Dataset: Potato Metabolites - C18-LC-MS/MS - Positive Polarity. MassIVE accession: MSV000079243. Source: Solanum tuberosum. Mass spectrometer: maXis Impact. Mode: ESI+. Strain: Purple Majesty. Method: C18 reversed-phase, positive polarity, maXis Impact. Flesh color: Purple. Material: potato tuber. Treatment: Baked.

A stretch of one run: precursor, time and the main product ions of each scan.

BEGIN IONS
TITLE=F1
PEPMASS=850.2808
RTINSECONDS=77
127.0366 6
135.0324 9
139.0372 5
152.0563 100
153.0551 12
163.0378 5
190.0128 5
200.9933 6
256.9813 6
284.0983 64
285.1123 11
286.1086 5
306.0812 6
306.9955 5
394.0430 6
407.0351 5
523.0958 5
540.0487 5
574.9871 5
642.3625 9
669.1998 5
838.1555 5
END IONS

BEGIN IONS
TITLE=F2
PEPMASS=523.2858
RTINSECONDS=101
107.0556 14
119.0470 10
127.0840 18
129.1007 34
130.0845 21
136.0763 25
141.1001 28
147.1149 39
160.9664 12
169.0964 32
186.1234 100
188.0610 12
197.0872 14
214.1164 50
235.1446 10
265.1681 10
275.1424 10
310.1761 39
311.1803 27
359.1894 11
452.2899 11
523.2855 38
END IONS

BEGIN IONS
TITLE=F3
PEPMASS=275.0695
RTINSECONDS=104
94.0413 4
95.0251 18
95.0410 2
97.0290 16
99.0359 2
112.0505 100
113.0529 7
114.0584 2
130.0936 2
175.1197 2
226.0847 2
END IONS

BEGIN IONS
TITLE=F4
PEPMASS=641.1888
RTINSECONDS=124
100.0516 23
112.0563 16
158.0798 34
159.0782 19
177.0338 24
200.9903 19
205.0627 72
206.0689 16
231.0429 83
232.0432 24
233.0513 20
235.0203 34
239.0513 22
288.0659 24
316.0943 16
317.0667 19
339.1229 25
383.1018 100
409.0815 19
437.1139 16
512.1508 20
538.1239 20
END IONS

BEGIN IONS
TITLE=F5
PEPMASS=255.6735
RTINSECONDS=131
84.0832 29
86.0999 10
93.0470 21
98.0254 12
110.0282 9
110.0713 100
123.0589 11
124.0801 10
136.0686 11
136.0918 9
143.9780 14
156.0752 22
164.9895 12
168.0608 9
178.1329 15
184.0740 9
190.8579 9
197.1628 8
223.1520 11
234.1279 10
242.1289 8
251.1519 8
END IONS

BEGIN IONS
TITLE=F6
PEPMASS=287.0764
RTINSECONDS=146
94.0430 3
95.0236 11
97.0285 11
112.0507 64
113.0514 8
116.0718 2
119.0363 4
136.0615 100
136.0968 2
137.0615 8
185.1643 3
END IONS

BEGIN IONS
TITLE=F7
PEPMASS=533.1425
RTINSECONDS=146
76.0225 11
88.0259 9
89.0418 9
116.0166 16
123.0500 13
130.0470 10
136.0583 12
144.0123 15
145.0264 12
145.0577 22
162.0212 70
163.0392 100
164.0421 19
164.0764 10
165.0507 14
179.0507 50
180.0534 8
193.0451 8
194.1378 9
217.1244 9
240.9545 11
375.2404 10
END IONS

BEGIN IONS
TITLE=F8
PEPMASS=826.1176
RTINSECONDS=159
146.0595 2
188.0706 43
189.0724 6
205.0966 18
540.0061 2
622.0278 100
623.0309 14
624.0335 3
END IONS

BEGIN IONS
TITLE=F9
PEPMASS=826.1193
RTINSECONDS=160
146.0594 3
188.0703 42
189.0729 5
205.0968 20
206.1003 3
622.0286 100
623.0306 15
END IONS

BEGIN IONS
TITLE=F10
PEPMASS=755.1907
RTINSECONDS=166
97.0323 7
112.0457 5
137.0198 5
144.0835 5
146.0616 15
159.0959 7
161.8401 4
181.0463 4
183.0716 8
186.8846 5
188.0701 100
189.0747 14
205.0966 52
206.0975 7
227.0667 6
231.1760 5
245.0774 5
282.1101 5
327.0481 5
403.0490 4
565.2540 5
622.0223 14
END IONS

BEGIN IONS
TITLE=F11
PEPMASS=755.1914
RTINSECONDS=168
85.0865 2
97.0302 2
113.0354 3
118.0649 3
132.0833 2
144.0797 6
146.0589 9
147.0619 3
159.0910 3
188.0701 100
189.0723 21
205.0968 38
206.1012 2
207.1120 2
209.0519 4
211.0593 3
227.0665 9
228.0636 2
245.0765 2
309.0360 4
439.0753 3
622.0267 4
END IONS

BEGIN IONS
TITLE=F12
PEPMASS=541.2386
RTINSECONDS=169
97.0611 6
118.0638 6
118.0942 7
119.0685 9
130.0709 8
142.0424 6
144.0824 11
146.0588 13
147.0745 6
160.0970 5
170.0669 5
188.0713 100
189.0714 14
190.0740 5
203.0420 10
205.0960 23
207.1470 7
218.0568 7
243.0418 8
253.1198 5
263.0083 5
398.1225 5
END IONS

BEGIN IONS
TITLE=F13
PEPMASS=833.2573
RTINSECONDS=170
146.0583 9
159.0873 5
163.0363 5
163.0567 4
188.0710 70
188.1091 8
189.0727 16
189.1339 5
190.0798 6
194.0437 4
205.0968 100
206.1012 14
227.0869 5
261.0612 5
447.1238 7
463.1195 6
543.1201 6
557.0400 5
622.0023 6
625.0492 4
651.1838 7
829.9379 5
END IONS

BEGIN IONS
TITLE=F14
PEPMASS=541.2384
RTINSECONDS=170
130.0528 6
145.0775 7
146.0617 22
146.0875 8
147.0674 10
186.0322 7
188.0702 100
189.0718 12
192.0050 8
205.0979 14
206.1000 12
207.1044 9
237.1181 7
243.0393 12
282.9893 9
290.1180 8
292.1195 9
297.1605 7
320.0349 7
402.2673 11
510.1658 7
513.1613 9
END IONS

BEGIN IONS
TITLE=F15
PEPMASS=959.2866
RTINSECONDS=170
97.0303 10
146.0656 6
188.0706 66
189.0737 14
205.0971 100
206.0972 19
227.0789 8
245.0728 9
357.9879 5
439.0746 7
482.0099 6
483.0772 6
485.0688 7
526.0784 5
551.1042 7
566.0440 5
582.1127 5
649.0973 5
701.6277 8
713.0818 8
755.2095 8
902.1221 5
END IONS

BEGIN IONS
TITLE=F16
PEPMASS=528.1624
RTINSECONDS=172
103.0551 6
118.0718 4
129.1067 7
135.0915 4
146.0579 16
147.0633 4
159.0896 6
170.0591 4
176.1147 4
188.0172 6
188.0701 100
189.0739 17
205.0960 16
207.0737 5
209.1016 4
212.0598 4
243.0384 6
258.0787 4
266.0709 3
329.2201 4
416.7315 4
447.1334 4
END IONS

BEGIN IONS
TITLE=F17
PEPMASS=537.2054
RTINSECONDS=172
130.0670 4
132.0866 4
144.0750 5
146.0595 22
159.0900 5
170.0643 4
174.0258 5
176.1253 4
188.0698 100
189.0753 12
205.0963 24
206.0996 6
207.1006 6
231.0401 4
236.1546 4
261.0521 5
304.0204 4
320.0670 4
321.1065 5
342.2293 4
375.0440 4
388.2112 5
END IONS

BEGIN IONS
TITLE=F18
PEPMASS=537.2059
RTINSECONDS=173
130.0891 4
131.0615 4
132.0883 4
144.0799 14
145.0871 3
146.0586 10
170.1059 3
171.1239 3
188.0704 100
188.8497 4
189.0127 3
189.0730 15
189.1422 3
190.0766 5
190.1188 4
205.0963 19
206.0992 5
214.0209 3
261.0553 3
279.0684 3
401.0241 3
496.1926 4
END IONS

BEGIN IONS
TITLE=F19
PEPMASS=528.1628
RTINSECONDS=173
132.0742 3
132.0921 3
142.0614 3
144.0798 10
146.0600 37
147.0622 4
147.9125 4
159.0916 6
170.0581 6
175.1188 4
188.0118 4
188.0694 100
189.0748 11
197.1834 4
203.2206 4
205.0971 26
206.1009 4
226.0116 3
227.0770 6
260.0556 4
264.0478 3
369.0230 4
END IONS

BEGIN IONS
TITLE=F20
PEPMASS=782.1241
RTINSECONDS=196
117.0787 12
144.0801 100
145.0833 23
146.0840 8
159.0613 7
161.1070 18
162.1186 10
163.0338 8
269.0631 8
430.9997 8
467.0988 7
507.0672 7
547.2751 9
577.0482 11
589.1039 9
590.0985 7
613.1509 7
621.9362 14
622.0264 40
623.0265 8
629.5410 13
742.3992 8
END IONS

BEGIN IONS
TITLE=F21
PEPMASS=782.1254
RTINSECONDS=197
129.0570 6
142.0685 5
143.0727 11
144.0801 100
145.0864 18
146.0202 5
146.0789 10
152.0491 7
160.0982 9
160.8250 5
161.1060 14
164.0654 6
318.9794 5
351.0061 4
433.0718 5
552.2122 6
557.6971 5
578.7164 5
615.7681 5
621.8816 5
622.0377 31
623.0219 12
END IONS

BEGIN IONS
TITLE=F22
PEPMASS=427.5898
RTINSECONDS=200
91.0531 4
95.0290 8
97.0313 30
99.0438 5
110.0722 10
112.0509 100
113.0513 7
115.0885 7
129.1010 5
154.0715 5
180.0793 4
198.0918 4
208.0686 4
208.0993 5
209.1407 7
220.1435 4
232.1385 6
234.9843 5
306.0603 6
321.9693 5
341.0202 4
384.2333 4
END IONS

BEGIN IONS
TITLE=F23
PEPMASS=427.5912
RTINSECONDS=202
94.0422 11
95.0241 5
95.0423 5
97.0287 20
101.0725 5
110.0716 9
112.0504 100
113.0509 6
162.0654 5
176.9918 7
186.1189 5
193.0543 5
194.1156 5
208.0741 6
211.0541 6
264.9693 4
273.1783 5
277.0303 5
306.0360 7
325.1882 5
396.2085 5
420.0848 6
END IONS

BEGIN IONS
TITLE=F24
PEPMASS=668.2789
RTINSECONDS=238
123.0434 6
129.1364 3
139.0414 3
167.0344 18
209.0439 12
222.1116 48
223.1142 9
293.1856 70
294.1884 13
310.2097 3
317.0652 100
318.0696 20
319.0702 3
335.0737 9
367.2699 4
479.1161 7
480.1186 3
531.3173 50
532.3202 16
533.3257 5
625.1791 11
626.1798 5
END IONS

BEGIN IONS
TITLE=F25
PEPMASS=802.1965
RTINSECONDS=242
147.0426 11
162.0225 16
167.0334 64
168.0362 9
179.0489 62
209.0449 21
233.0589 21
291.0611 6
293.0982 8
308.0905 53
309.0920 12
310.0854 6
317.0663 19
318.0666 8
331.0806 100
332.0839 33
333.0833 6
335.0757 33
479.1225 7
493.1322 9
639.1932 16
640.1818 9
END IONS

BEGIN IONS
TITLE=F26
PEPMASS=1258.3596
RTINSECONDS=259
112.0778 11
147.0439 62
167.0335 77
179.0482 25
233.0564 10
275.0918 11
293.0996 100
294.1034 19
306.0737 26
308.0923 72
309.0948 12
317.0636 80
318.0701 15
329.0851 25
335.0763 20
418.1304 17
444.1085 12
459.1291 27
470.1435 10
479.1180 18
600.1866 13
1240.3455 20
END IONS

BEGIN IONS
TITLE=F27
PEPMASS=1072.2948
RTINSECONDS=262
147.0437 100
148.0455 15
167.0336 81
168.0369 14
209.0435 24
214.0512 21
250.0719 22
251.0560 13
258.0411 54
275.0908 21
284.0793 14
293.1016 82
294.1038 32
295.0755 15
317.0649 63
318.0724 16
329.0829 24
335.0769 53
414.1211 20
420.0936 19
459.1285 14
479.1176 13
END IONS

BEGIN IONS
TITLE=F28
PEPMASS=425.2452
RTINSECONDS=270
84.0845 19
86.0977 66
110.0724 16
112.0859 16
120.0800 52
123.0414 17
129.1005 100
130.0493 23
130.1062 15
136.0755 16
147.0734 31
155.1181 18
171.1151 17
173.1280 35
182.1250 22
186.1244 21
195.0821 16
200.1411 21
205.0937 20
233.1306 18
276.1735 20
386.2273 15
END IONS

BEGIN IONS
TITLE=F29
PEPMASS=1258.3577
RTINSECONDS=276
147.0438 82
148.0470 12
167.0334 100
168.0367 10
169.0483 11
179.0470 21
189.0315 13
275.0904 15
293.1013 98
294.1062 15
308.0899 86
309.0955 15
315.0632 15
317.0638 12
329.0854 12
335.0746 34
418.1265 8
444.1049 9
459.1277 49
460.1302 13
600.1849 14
1258.3584 12
END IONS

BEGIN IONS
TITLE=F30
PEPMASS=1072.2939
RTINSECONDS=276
147.0432 98
148.0471 9
167.0337 100
168.0380 7
169.0485 9
209.0414 11
211.0225 6
213.0905 7
214.0515 7
258.0408 19
275.0908 29
276.0956 9
277.0667 7
293.1009 94
294.1055 10
317.0633 11
329.0811 15
335.0741 29
347.0780 10
420.0934 15
459.1278 38
460.1283 8
END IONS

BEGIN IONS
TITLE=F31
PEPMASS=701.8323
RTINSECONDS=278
120.0786 18
129.1070 20
136.0739 36
147.0445 63
167.0420 19
175.1173 21
199.1056 100
211.1427 23
213.1222 26
214.1576 19
216.0987 18
227.1020 95
228.1039 28
244.0982 24
293.0995 31
326.1714 28
333.1467 21
368.2285 21
385.2531 18
462.8096 20
556.3132 40
701.8315 19
END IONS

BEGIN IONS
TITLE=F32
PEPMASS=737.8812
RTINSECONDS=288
86.0961 6
120.0788 10
129.1005 19
133.0604 8
147.0431 6
186.1268 5
199.1092 8
213.0871 12
217.1329 15
218.1380 5
230.1134 100
231.1152 12
245.1306 12
287.1664 6
303.0461 7
317.0652 10
457.2771 7
609.3362 6
684.3972 7
685.4084 7
729.3668 6
737.8770 40
END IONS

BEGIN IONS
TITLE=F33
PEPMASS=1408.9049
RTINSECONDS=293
317.0659 100
318.0685 18
319.0715 3
479.1182 35
480.1211 7
771.2114 31
772.2153 16
773.2153 5
933.2656 64
934.2681 35
935.2721 12
936.2753 3
END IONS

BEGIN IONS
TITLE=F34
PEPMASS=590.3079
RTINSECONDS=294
101.0693 12
120.0803 18
129.0660 27
129.1010 32
130.0847 14
136.0758 76
155.0808 18
169.1333 14
200.1031 100
216.1332 13
228.1336 15
235.1444 22
247.1097 14
263.1364 20
271.1744 50
292.1287 15
295.1672 39
299.1715 38
318.1452 17
363.1637 17
427.2232 14
462.2384 14
END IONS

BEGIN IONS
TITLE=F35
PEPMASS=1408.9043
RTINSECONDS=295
317.0664 100
318.0692 16
319.0701 2
479.1182 27
480.1219 7
771.2122 29
772.2149 11
773.2171 4
933.2657 50
934.2684 26
935.2693 10
936.2742 2
END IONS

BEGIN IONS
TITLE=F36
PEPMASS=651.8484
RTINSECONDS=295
86.0945 20
120.0804 18
129.0649 14
136.0747 17
157.1337 100
172.0717 43
173.0857 15
185.1305 33
186.0865 19
197.1259 14
226.0809 16
228.1298 16
243.1102 27
243.1426 17
257.1236 17
285.1526 18
297.1227 16
299.1712 18
313.1503 16
314.1460 25
317.0667 27
356.1891 25
END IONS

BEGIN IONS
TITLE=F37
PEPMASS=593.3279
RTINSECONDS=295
110.0653 18
129.1009 85
136.0750 100
185.0920 29
198.1229 18
200.1022 86
216.1413 18
217.0960 18
235.1490 23
268.1284 20
271.1745 38
277.1859 27
295.1652 32
299.1725 27
300.1729 19
317.0635 21
318.1438 26
427.2334 22
428.2373 18
435.7218 20
436.7281 18
465.2493 26
END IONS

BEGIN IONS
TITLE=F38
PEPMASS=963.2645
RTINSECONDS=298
147.0424 3
167.0304 2
293.0980 4
317.0617 100
318.0644 18
319.0698 2
335.0692 4
479.1123 18
480.1140 4
801.2110 15
802.2155 7
963.2650 11
END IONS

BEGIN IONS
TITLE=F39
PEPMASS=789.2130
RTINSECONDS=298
107.0492 5
111.0416 6
147.0421 100
148.0444 12
167.0316 38
195.0247 4
209.0415 94
210.0473 11
213.0901 6
215.0697 5
231.0971 6
233.0408 5
257.0810 6
293.0986 53
294.1008 10
295.1053 6
317.0605 60
318.0628 13
335.0715 40
336.0736 11
359.0664 7
479.1146 5
END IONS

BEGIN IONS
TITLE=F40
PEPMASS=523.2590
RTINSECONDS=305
86.0986 46
110.0704 35
120.0818 55
129.1012 64
136.0750 42
147.0417 53
153.1001 83
167.0347 83
168.0371 30
189.1175 26
193.1045 44
201.1062 100
229.1018 55
251.1021 31
267.1160 40
268.1221 23
285.1071 29
295.1635 31
331.0778 37
392.1604 31
457.2194 36
485.2094 44
END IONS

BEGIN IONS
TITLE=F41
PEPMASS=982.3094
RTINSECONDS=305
147.0428 18
167.0331 6
177.0545 15
181.0477 4
209.0425 13
293.1007 12
294.1031 4
317.0628 9
323.1134 8
331.0803 100
332.0835 30
333.0838 5
335.0745 7
493.1311 27
494.1373 7
785.2271 21
786.2354 9
787.2365 4
816.2302 4
947.2770 22
948.2849 14
949.2781 4
END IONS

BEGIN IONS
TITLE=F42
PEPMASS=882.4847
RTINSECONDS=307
143.1088 1
147.0429 1
151.0365 1
207.1057 1
213.1590 2
229.1540 1
230.1565 1
293.1024 1
317.0659 1
326.2430 2
327.2442 1
331.0781 1
349.0863 1
441.3099 2
442.3105 1
866.4941 1
867.4873 1
880.4890 1
882.4839 100
END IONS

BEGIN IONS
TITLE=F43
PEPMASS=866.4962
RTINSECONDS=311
866.4970 100
END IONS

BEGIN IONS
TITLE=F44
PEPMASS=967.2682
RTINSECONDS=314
101.0679 5
111.0435 6
138.0566 6
139.0370 4
147.0428 100
148.0470 14
165.0524 4
167.0333 33
168.0337 4
177.0535 12
185.0450 52
213.0911 10
215.0712 8
223.0607 4
257.0803 5
275.0896 17
293.1016 97
294.1030 16
317.0641 22
318.0707 9
329.0820 5
455.1542 4
END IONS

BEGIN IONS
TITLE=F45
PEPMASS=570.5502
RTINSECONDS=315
106.0496 14
110.0713 37
120.0792 12
129.1010 15
136.0746 100
137.0782 13
171.1476 9
183.1116 26
201.1226 39
202.1231 13
279.0976 9
346.7105 28
347.2127 11
360.7081 21
369.6794 9
446.7339 78
447.2337 32
470.2675 21
489.2784 10
503.2767 16
503.7748 10
555.3593 11
END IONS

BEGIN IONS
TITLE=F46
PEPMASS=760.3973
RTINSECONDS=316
129.1008 34
136.0739 93
147.0426 100
148.0477 16
175.1147 19
183.1116 17
201.0516 15
201.1217 49
229.1173 15
249.0379 30
275.0884 57
293.1007 26
344.1552 14
372.1539 17
446.7332 30
447.2312 25
489.2784 15
503.2796 14
520.8093 14
610.3394 15
754.3900 14
760.3920 21
END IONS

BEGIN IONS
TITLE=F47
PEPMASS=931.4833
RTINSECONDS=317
120.0790 3
212.1012 4
217.1311 3
219.1304 3
245.1260 2
281.1187 2
299.1319 4
317.0626 100
318.0657 13
319.0662 3
346.1719 2
380.1897 2
398.1993 3
479.1129 14
480.1151 3
616.3244 11
617.3218 4
771.2051 16
772.2087 4
821.9145 3
822.4184 2
931.4811 22
END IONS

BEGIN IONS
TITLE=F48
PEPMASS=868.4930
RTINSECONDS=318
129.0993 1
147.0428 1
850.4824 1
855.9186 1
864.4366 2
864.9384 3
865.4420 2
865.9406 1
866.4720 2
868.4924 100
END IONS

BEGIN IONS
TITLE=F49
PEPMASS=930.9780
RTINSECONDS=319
120.0790 3
129.1011 2
147.0407 2
199.1054 3
212.0993 3
217.1298 2
219.1304 5
245.1244 2
281.1223 3
299.1294 3
317.0609 100
318.0632 15
398.1960 3
479.1117 18
480.1139 4
616.3192 8
617.3197 3
771.2003 13
772.2061 6
821.9120 3
822.4044 5
930.9757 23
END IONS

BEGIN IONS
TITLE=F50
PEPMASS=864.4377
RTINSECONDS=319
129.0979 15
147.0419 9
211.1391 17
226.1164 8
229.1503 12
343.1915 11
372.1572 7
457.2035 7
570.2867 8
586.2773 6
607.3030 9
616.3018 6
756.3493 8
783.8962 7
855.4150 23
855.9276 8
856.4255 21
856.9270 11
862.4114 9
862.7449 7
862.8890 8
864.4365 100
END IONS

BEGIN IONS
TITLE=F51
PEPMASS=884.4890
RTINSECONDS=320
120.0765 1
129.1025 1
147.0394 1
185.0880 1
190.0599 1
212.0984 1
222.0489 1
227.0987 1
293.1013 1
317.0655 1
638.2938 1
749.3798 1
866.4789 1
881.4918 1
882.4839 2
884.4872 100
END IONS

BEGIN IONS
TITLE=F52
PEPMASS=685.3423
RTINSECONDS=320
136.0743 29
137.0747 5
147.0416 5
182.0783 5
191.0780 4
199.1764 6
200.0981 4
200.1362 4
227.1697 5
228.1328 9
233.0897 16
250.1156 15
261.0831 17
278.1101 100
279.1124 15
295.1609 5
346.1703 6
391.1908 33
392.1923 10
459.2523 5
504.2776 8
622.0201 8
END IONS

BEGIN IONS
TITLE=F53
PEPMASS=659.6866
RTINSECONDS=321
86.0943 44
102.0587 41
110.0704 62
120.0798 88
121.0804 37
129.1012 100
136.0715 55
141.0998 49
169.0956 89
169.1313 68
173.0930 39
173.1237 34
183.1450 74
186.1204 56
201.1170 42
211.1395 100
212.0998 35
214.1162 33
293.1779 41
296.1948 40
316.1598 59
430.2002 77
END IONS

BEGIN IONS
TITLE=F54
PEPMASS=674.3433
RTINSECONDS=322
130.0487 31
136.0741 71
141.1008 60
147.0749 83
169.0956 100
187.1412 37
200.1000 52
215.1362 42
233.1261 43
260.1573 23
261.1194 50
271.1740 23
314.1443 23
332.1581 51
344.1554 66
362.1678 70
415.1928 65
433.2045 73
518.2927 39
528.2768 43
546.2833 53
606.3444 23
END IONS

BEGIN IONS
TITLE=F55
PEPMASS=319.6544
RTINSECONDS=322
100.0754 3
105.0303 2
123.0430 100
124.0463 10
125.0475 2
137.0584 5
163.0721 2
165.0520 16
221.1248 6
222.1110 32
223.1178 8
236.1236 8
293.1830 4
310.2082 3
311.2076 2
END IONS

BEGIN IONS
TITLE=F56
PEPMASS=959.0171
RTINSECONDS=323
129.1006 6
197.0898 18
215.1012 20
240.1335 6
256.1262 9
258.1440 7
268.1279 21
286.1386 32
369.1746 18
387.1856 13
388.1865 5
452.2126 25
453.2165 9
470.2208 41
471.2265 11
488.2320 8
488.2789 8
583.3045 21
584.3106 7
670.3400 7
783.4248 6
959.0157 100
END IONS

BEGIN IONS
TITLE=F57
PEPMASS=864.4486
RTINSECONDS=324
147.0480 8
175.1168 10
185.1646 65
199.1060 19
213.1580 100
214.1611 11
227.1018 58
326.1702 31
326.2431 24
340.1868 8
385.2516 25
439.2558 9
556.3171 19
701.8307 76
702.3313 52
702.8286 22
703.3334 9
758.3722 22
758.8710 21
759.3710 18
799.4038 10
864.4502 37
END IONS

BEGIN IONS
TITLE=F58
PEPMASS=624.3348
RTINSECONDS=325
120.0799 8
129.1011 3
136.0738 4
166.0851 8
183.1486 4
185.1639 6
187.1058 3
213.1579 3
253.1173 7
326.1684 4
351.9578 3
376.7354 3
393.9680 4
413.9728 3
415.9681 3
455.9827 4
475.9908 4
477.9844 6
540.0007 17
558.0113 6
570.3225 4
622.0246 100
END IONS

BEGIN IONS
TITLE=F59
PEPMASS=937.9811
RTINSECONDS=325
120.0796 46
132.0735 26
147.0421 40
219.1116 42
226.0819 21
233.1267 23
243.1081 65
261.1202 38
293.0963 28
317.0620 63
318.0646 35
333.1534 66
350.1780 81
351.1812 23
374.2076 22
444.1858 23
461.2099 100
462.2115 24
627.3793 23
728.4203 25
834.4127 26
937.9789 84
END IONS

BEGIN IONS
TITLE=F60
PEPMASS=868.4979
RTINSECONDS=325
110.0741 4
129.1013 6
136.0741 4
147.0444 4
163.0725 4
168.0622 4
173.0939 4
181.0667 3
183.1492 3
185.1629 4
200.1387 4
213.1580 8
227.1006 3
293.0937 4
317.0602 7
356.1077 3
547.3237 3
701.8281 4
702.8336 3
865.9524 4
866.4832 45
868.4963 100
END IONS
